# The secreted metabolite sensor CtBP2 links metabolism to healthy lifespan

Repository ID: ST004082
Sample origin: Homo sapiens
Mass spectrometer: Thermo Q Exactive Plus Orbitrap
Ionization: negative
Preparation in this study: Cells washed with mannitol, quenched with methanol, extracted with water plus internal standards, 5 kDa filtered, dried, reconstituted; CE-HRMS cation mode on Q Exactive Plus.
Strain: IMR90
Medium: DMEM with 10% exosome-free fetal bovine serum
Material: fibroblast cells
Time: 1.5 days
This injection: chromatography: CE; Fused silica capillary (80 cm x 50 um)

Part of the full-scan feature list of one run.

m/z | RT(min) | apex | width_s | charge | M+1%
108.996 | 19.95 | 3.4e4 | 4 | - | -
85.029 | 19.95 | 4.8e3 | 14 | - | -
80.963 | 19.96 | 6.0e3 | 11 | - | -
108.996 | 20.00 | 4.3e4 | 3 | - | -
87.009 | 20.00 | 8.2e3 | 6 | - | -
76.970 | 20.02 | 2.2e4 | 13 | - | -
94.980 | 20.08 | 5.1e4 | 11 | - | -
76.970 | 20.08 | 1.8e4 | 4 | - | -
176.936 | 20.09 | 4.3e4 | 11 | - | -
144.992 | 20.11 | 4.8e3 | 29 | - | -
96.960 | 20.15 | 6.1e3 | 3 | - | -
94.981 | 20.17 | 5.0e4 | 10 | - | -
108.996 | 20.18 | 3.6e4 | 3 | - | -
96.960 | 20.18 | 7.3e3 | 2 | - | -
76.970 | 20.20 | 1.8e4 | 4 | - | -
80.963 | 20.20 | 6.3e3 | 33 | - | -
108.996 | 20.22 | 3.8e4 | 2 | - | -
76.970 | 20.25 | 2.1e4 | 5 | - | -
158.925 | 20.27 | 1.5e4 | 33 | - | -
75.562 | 20.28 | 2.1e4 | 37 | - | -
108.996 | 20.29 | 4.2e4 | 5 | - | -
108.996 | 20.36 | 4.2e4 | 9 | 1 | 2
555.994 | 20.36 | 6.0e3 | 5 | - | -
76.970 | 20.37 | 1.9e4 | 6 | - | -
176.936 | 20.37 | 4.9e4 | 31 | - | -
73.029 | 20.37 | 1.5e4 | 132 | - | -
94.981 | 20.40 | 5.1e4 | 11 | - | -
76.970 | 20.43 | 1.8e4 | 7 | - | -
236.902 | 20.48 | 1.2e4 | 81 | - | -
94.981 | 20.56 | 4.7e4 | 3 | - | -
98.974 | 20.56 | 1.0e4 | 5 | - | -
158.925 | 20.58 | 1.4e4 | 11 | - | -
94.981 | 20.60 | 5.5e4 | 3 | - | -
76.970 | 20.60 | 1.9e4 | 8 | - | -
96.971 | 20.60 | 6.3e3 | 7 | - | -
75.561 | 20.61 | 2.0e4 | 6 | - | -
96.960 | 20.61 | 9.1e3 | 3 | - | -
104.001 | 20.62 | 8.0e3 | 3 | - | -
96.971 | 20.63 | 7.7e3 | 8 | - | -
176.936 | 20.66 | 4.6e4 | 4 | - | -
76.970 | 20.66 | 1.8e4 | 6 | - | -
174.012 | 20.66 | 8.3e3 | 11 | 1 | 17
85.029 | 20.66 | 8.3e3 | 6 | - | -
165.019 | 20.68 | 2.6e4 | 7 | - | -
209.009 | 20.69 | 1.2e5 | 11 | 1 | 10
173.009 | 20.69 | 1.0e5 | 12 | - | -
129.019 | 20.69 | 1.9e4 | 13 | - | -
85.029 | 20.69 | 9.9e3 | 7 | - | -
254.913 | 20.69 | 6.7e3 | 60 | - | -
306.986 | 20.70 | 3.1e4 | 11 | 1 | 10
104.001 | 20.70 | 1.4e4 | 9 | - | -
176.936 | 20.71 | 4.5e4 | 5 | - | -
96.960 | 20.71 | 6.9e3 | 2 | - | -
404.962 | 20.71 | 4.9e3 | 13 | - | -
94.981 | 20.75 | 4.4e4 | 5 | - | -
80.963 | 20.75 | 5.6e3 | 2 | - | -
174.947 | 20.78 | 4.6e4 | 9 | - | -
76.970 | 20.78 | 2.2e4 | 7 | - | -
98.974 | 20.78 | 7.9e3 | 2 | - | -
196.950 | 20.78 | 6.4e3 | 161 | - | -
78.958 | 20.78 | 5.7e3 | 4 | - | -
158.925 | 20.79 | 1.4e4 | 14 | - | -
108.996 | 20.80 | 4.2e4 | 25 | - | -
98.974 | 20.87 | 1.0e4 | 6 | - | -
75.562 | 20.88 | 2.0e4 | 11 | - | -
80.963 | 20.90 | 5.9e3 | 3 | - | -
683.018 | 20.93 | 5.0e3 | 25 | - | -
76.970 | 20.94 | 2.0e4 | 6 | - | -
141.017 | 20.94 | 1.6e4 | 718 | - | -
98.974 | 20.94 | 9.3e3 | 10 | - | -
174.947 | 20.95 | 4.3e4 | 9 | - | -
94.981 | 20.97 | 4.9e4 | 16 | - | -
75.562 | 20.97 | 2.0e4 | 8 | - | -
158.925 | 20.97 | 1.5e4 | 8 | - | -
176.936 | 20.98 | 5.2e4 | 17 | - | -
108.996 | 20.99 | 3.8e4 | 7 | - | -
484.950 | 21.01 | 4.9e3 | 12 | - | -
386.973 | 21.02 | 1.4e4 | 13 | 1 | 10
75.561 | 21.04 | 1.9e4 | 2 | - | -
191.020 | 21.05 | 1.0e5 | 13 | 1 | 7
288.996 | 21.05 | 9.3e3 | 12 | - | -
105.989 | 21.06 | 6.6e3 | 10 | - | -
76.970 | 21.07 | 2.1e4 | 4 | - | -
96.968 | 21.08 | 8.1e3 | 9 | - | -
108.996 | 21.09 | 4.2e4 | 4 | - | -
80.963 | 21.09 | 6.6e3 | 16 | - | -
158.925 | 21.10 | 1.2e4 | 7 | - | -
96.960 | 21.10 | 7.2e3 | 2 | - | -
75.562 | 21.13 | 2.0e4 | 8 | - | -
96.960 | 21.13 | 7.5e3 | 4 | - | -
176.936 | 21.14 | 5.1e4 | 20 | - | -
98.974 | 21.14 | 9.8e3 | 3 | - | -
108.996 | 21.16 | 4.1e4 | 4 | - | -
96.960 | 21.17 | 6.9e3 | 3 | - | -
108.996 | 21.20 | 3.9e4 | 4 | - | -
96.960 | 21.20 | 7.7e3 | 3 | - | -
158.925 | 21.22 | 1.5e4 | 14 | - | -
94.981 | 21.24 | 5.6e4 | 22 | - | -
76.970 | 21.24 | 2.0e4 | 4 | - | -
108.996 | 21.25 | 4.3e4 | 6 | - | -
80.963 | 21.31 | 6.1e3 | 22 | - | -
76.970 | 21.35 | 1.9e4 | 6 | - | -
75.562 | 21.36 | 1.9e4 | 11 | - | -
98.974 | 21.36 | 9.7e3 | 22 | - | -
76.970 | 21.39 | 1.9e4 | 15 | - | -
96.968 | 21.45 | 7.8e3 | 6 | - | -
94.981 | 21.46 | 5.1e4 | 12 | - | -
158.925 | 21.46 | 1.3e4 | 9 | - | -
75.562 | 21.53 | 2.0e4 | 8 | - | -
98.974 | 21.54 | 1.0e4 | 10 | - | -
108.996 | 21.57 | 4.2e4 | 25 | - | -
207.012 | 21.57 | 4.7e3 | 20 | - | -
158.925 | 21.60 | 1.3e4 | 4 | - | -
75.562 | 21.66 | 2.0e4 | 5 | - | -
174.947 | 21.69 | 4.8e4 | 52 | - | -
76.970 | 21.70 | 2.1e4 | 6 | - | -
98.974 | 21.72 | 1.0e4 | 27 | - | -
158.925 | 21.75 | 1.4e4 | 13 | - | -
555.993 | 21.77 | 5.1e3 | 3 | - | -
176.936 | 21.79 | 5.5e4 | 25 | - | -
96.960 | 21.79 | 7.5e3 | 3 | - | -
94.981 | 21.80 | 5.5e4 | 12 | - | -
108.996 | 21.81 | 3.8e4 | 2 | - | -
76.970 | 21.81 | 2.0e4 | 2 | - | -
76.970 | 21.84 | 2.0e4 | 5 | - | -
108.996 | 21.84 | 3.8e4 | 8 | - | -
96.960 | 21.86 | 9.0e3 | 6 | - | -
80.963 | 21.90 | 6.9e3 | 26 | - | -
158.925 | 21.92 | 1.2e4 | 5 | - | -
96.960 | 21.93 | 7.8e3 | 3 | - | -
94.981 | 21.97 | 5.7e4 | 16 | - | -
176.936 | 21.97 | 5.2e4 | 6 | - | -
75.562 | 21.97 | 2.1e4 | 4 | - | -
155.002 | 21.97 | 1.5e4 | 164 | - | -
294.927 | 21.97 | 6.3e3 | 94 | - | -
174.947 | 21.97 | 4.7e4 | 15 | - | -
108.996 | 21.97 | 3.9e4 | 3 | - | -
76.970 | 21.97 | 2.3e4 | 8 | - | -
73.029 | 21.99 | 1.4e4 | 31 | - | -
96.960 | 22.00 | 7.6e3 | 6 | - | -
108.996 | 22.02 | 3.9e4 | 4 | - | -
75.562 | 22.03 | 2.0e4 | 9 | - | -
194.988 | 22.07 | 6.0e3 | 217 | - | -
176.936 | 22.08 | 4.8e4 | 4 | - | -
108.996 | 22.08 | 4.1e4 | 6 | - | -
196.951 | 22.08 | 7.2e3 | 91 | - | -
154.947 | 22.08 | 5.0e3 | 17 | - | -
181.072 | 22.14 | 1.1e4 | 57 | - | -
176.936 | 22.15 | 5.0e4 | 2 | - | -
96.960 | 22.15 | 9.0e3 | 2 | - | -
75.562 | 22.16 | 2.1e4 | 4 | - | -
110.985 | 22.16 | 9.7e3 | 160 | - | -
96.967 | 22.16 | 5.5e3 | 4 | - | -
94.981 | 22.19 | 5.4e4 | 8 | - | -
108.996 | 22.19 | 3.9e4 | 8 | - | -
158.925 | 22.21 | 1.3e4 | 6 | - | -
555.994 | 22.23 | 6.2e3 | 9 | - | -
76.970 | 22.25 | 2.0e4 | 11 | - | -
176.936 | 22.30 | 5.0e4 | 9 | - | -
75.562 | 22.30 | 2.0e4 | 12 | - | -
98.974 | 22.31 | 1.0e4 | 21 | - | -
96.960 | 22.32 | 9.4e3 | 4 | - | -
176.936 | 22.34 | 4.8e4 | 3 | - | -
108.996 | 22.36 | 3.8e4 | 5 | - | -
75.561 | 22.41 | 1.9e4 | 2 | - | -
76.970 | 22.42 | 2.0e4 | 9 | - | -
176.936 | 22.45 | 4.8e4 | 2 | - | -
75.562 | 22.46 | 1.9e4 | 3 | - | -
176.936 | 22.48 | 5.6e4 | 26 | - | -
94.981 | 22.48 | 5.9e4 | 11 | - | -
108.996 | 22.48 | 4.0e4 | 8 | - | -
75.562 | 22.48 | 2.0e4 | 7 | - | -
96.960 | 22.50 | 8.7e3 | 10 | - | -
94.981 | 22.53 | 5.0e4 | 4 | - | -
76.970 | 22.54 | 2.0e4 | 9 | - | -
98.974 | 22.59 | 9.9e3 | 8 | - | -
108.996 | 22.60 | 4.0e4 | 3 | - | -
75.562 | 22.61 | 2.1e4 | 11 | - | -
158.925 | 22.61 | 1.4e4 | 17 | - | -
80.963 | 22.64 | 6.2e3 | 28 | - | -
96.960 | 22.68 | 8.3e3 | 3 | - | -
174.947 | 22.69 | 4.8e4 | 30 | - | -
76.970 | 22.69 | 1.9e4 | 8 | - | -
108.996 | 22.70 | 4.1e4 | 10 | - | -
155.002 | 22.71 | 1.4e4 | 38 | - | -
98.974 | 22.71 | 1.1e4 | 18 | - | -
174.947 | 22.80 | 4.4e4 | 2 | - | -
108.996 | 22.81 | 3.9e4 | 5 | - | -
76.970 | 22.81 | 2.2e4 | 6 | - | -
75.562 | 22.83 | 2.1e4 | 5 | - | -
158.925 | 22.86 | 1.3e4 | 7 | - | -
108.996 | 22.89 | 3.8e4 | 3 | - | -
174.947 | 22.90 | 4.5e4 | 9 | - | -
510.858 | 22.91 | 8.2e3 | 179 | - | -
75.562 | 22.92 | 1.9e4 | 5 | - | -
158.925 | 22.93 | 1.4e4 | 5 | - | -
94.981 | 22.97 | 5.7e4 | 13 | - | -
108.996 | 22.97 | 4.0e4 | 4 | - | -
181.072 | 22.97 | 1.1e4 | 51 | - | -
